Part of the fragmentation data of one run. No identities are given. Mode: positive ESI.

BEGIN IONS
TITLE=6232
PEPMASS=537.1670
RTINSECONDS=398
519.157 100
282.063 81
537.169 67
421.092 64
258.060 56
334.064 56
416.058 44
529.328 44
99.060 33
229.126 33
281.068 33
70.067 22
110.106 22
177.043 22
END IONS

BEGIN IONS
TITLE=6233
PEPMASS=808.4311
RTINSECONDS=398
808.423 100
82.871 1
421.098 1
519.157 1
73.977 1
88.108 1
91.070 1
100.049 1
107.931 1
185.107 1
192.031 1
196.991 1
211.961 1
213.923 1
END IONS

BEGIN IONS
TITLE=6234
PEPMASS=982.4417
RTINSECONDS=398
982.430 100
808.431 25
691.335 5
675.117 2
839.395 2
46.055 1
63.994 1
135.962 1
182.124 1
196.132 1
243.107 1
245.285 1
245.940 1
301.869 1
END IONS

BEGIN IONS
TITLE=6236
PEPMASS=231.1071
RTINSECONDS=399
70.067 100
END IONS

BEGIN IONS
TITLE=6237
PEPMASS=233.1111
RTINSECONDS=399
70.068 100
84.046 12
72.072 8
118.927 8
170.033 8
41.024 4
68.051 4
71.077 4
76.028 4
81.073 4
83.064 4
102.056 4
104.074 4
113.079 4
END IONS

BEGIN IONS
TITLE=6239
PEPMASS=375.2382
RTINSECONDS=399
70.070 100
110.038 100
147.117 100
175.124 100
60.046 67
116.073 67
129.104 67
137.069 67
156.108 67
183.120 67
201.130 67
203.110 67
357.220 67
84.044 33
END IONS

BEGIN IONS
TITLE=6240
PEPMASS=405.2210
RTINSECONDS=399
70.064 100
106.057 100
237.144 100
50.011 50
60.051 50
85.104 50
89.074 50
97.030 50
120.087 50
123.056 50
136.062 50
145.063 50
149.027 50
176.074 50
END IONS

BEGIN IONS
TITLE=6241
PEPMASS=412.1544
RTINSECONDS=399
216.091 100
412.154 80
234.111 60
104.111 40
116.024 40
130.055 40
136.065 40
152.073 40
170.027 40
179.052 40
184.079 40
188.107 40
245.065 40
258.123 40
END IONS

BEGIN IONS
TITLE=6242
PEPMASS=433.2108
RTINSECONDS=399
230.118 100
126.058 56
70.065 44
213.098 44
84.046 22
138.056 22
179.055 22
204.104 22
216.105 22
278.114 22
313.169 22
102.062 11
117.062 11
127.076 11
END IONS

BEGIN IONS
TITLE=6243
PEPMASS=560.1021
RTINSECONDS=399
136.067 100
348.084 98
428.059 48
524.080 13
232.090 10
97.030 8
542.082 8
347.017 5
379.434 5
444.127 5
END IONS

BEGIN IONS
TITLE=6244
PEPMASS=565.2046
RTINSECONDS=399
180.097 100
348.086 24
490.127 24
136.067 14
361.077 14
436.110 14
189.782 10
333.078 10
524.067 10
54.049 5
114.976 5
152.820 5
179.057 5
209.053 5
END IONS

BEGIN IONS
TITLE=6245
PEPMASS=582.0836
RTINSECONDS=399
370.065 100
180.091 59
250.105 35
296.965 35
582.085 35
70.071 23
185.168 23
235.022 23
280.108 23
332.986 23
391.078 23
436.128 23
450.040 23
490.133 23
END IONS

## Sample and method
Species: Homo sapiens
Instrument: ABI Sciex 6600 TripleTOF
Preparation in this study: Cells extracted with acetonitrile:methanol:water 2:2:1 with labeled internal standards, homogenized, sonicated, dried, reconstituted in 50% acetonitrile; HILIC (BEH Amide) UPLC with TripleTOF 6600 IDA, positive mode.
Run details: strain: MCF-7; material: breast cancer cells; genotype: YEATS5 knockdown; sample source: MCF-7 cell; chromatography: Reversed phase; ACQUITY UPLC BEH Amide (100 x 2.1mm,1.7um)
Dataset: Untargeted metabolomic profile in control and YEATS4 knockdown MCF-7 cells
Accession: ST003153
